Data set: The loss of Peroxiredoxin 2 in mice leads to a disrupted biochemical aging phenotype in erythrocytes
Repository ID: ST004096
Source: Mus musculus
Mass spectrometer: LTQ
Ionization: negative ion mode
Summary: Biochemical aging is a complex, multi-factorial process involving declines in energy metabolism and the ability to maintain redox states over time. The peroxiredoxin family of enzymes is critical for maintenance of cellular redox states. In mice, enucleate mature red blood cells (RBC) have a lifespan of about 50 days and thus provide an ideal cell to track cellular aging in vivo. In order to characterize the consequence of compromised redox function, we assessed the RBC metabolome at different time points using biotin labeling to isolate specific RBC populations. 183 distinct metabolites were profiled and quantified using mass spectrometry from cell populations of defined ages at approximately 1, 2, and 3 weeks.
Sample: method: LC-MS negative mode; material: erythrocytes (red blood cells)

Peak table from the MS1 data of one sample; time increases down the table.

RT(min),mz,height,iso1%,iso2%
5.66,386.6,5.7e3,-,-
5.66,357.1,4.8e3,-,-
5.66,643.5,4.5e3,-,-
5.66,235.3,3.8e3,-,-
5.66,607.6,3.0e3,-,-
5.66,305.2,2.9e3,-,-
5.67,393.1,1.4e4,-,-
5.67,343.4,1.3e4,-,-
5.67,198.3,9.6e3,-,-
5.67,777.7,8.4e3,-,-
5.67,867.4,6.7e3,-,-
5.67,853.8,6.6e3,-,-
5.67,596.4,6.4e3,-,-
5.67,383.3,6.0e3,-,-
5.67,775.6,5.8e3,-,-
5.67,398.5,5.8e3,-,-
5.67,537.5,5.3e3,-,-
5.67,397.0,5.2e3,-,-
5.67,597.6,5.2e3,-,-
5.67,223.2,5.1e3,-,-
5.67,881.2,5.0e3,-,-
5.67,467.3,5.0e3,-,-
5.67,534.1,4.1e3,-,-
5.67,745.6,3.5e3,-,-
5.67,756.0,3.2e3,-,-
5.68,222.2,1.3e4,-,-
5.68,526.3,1.2e4,-,-
5.68,709.4,1.0e4,-,-
5.68,507.2,9.8e3,-,-
5.68,722.6,9.2e3,68,-
5.68,302.9,8.5e3,-,-
5.68,592.2,7.5e3,-,-
5.68,704.8,6.4e3,-,-
5.68,259.3,6.0e3,-,-
5.68,436.4,4.7e3,-,-
5.68,433.5,4.6e3,-,-
5.68,384.4,4.1e3,-,-
5.68,654.6,4.0e3,-,-
5.68,324.4,3.7e3,-,-
5.68,733.6,3.3e3,-,-
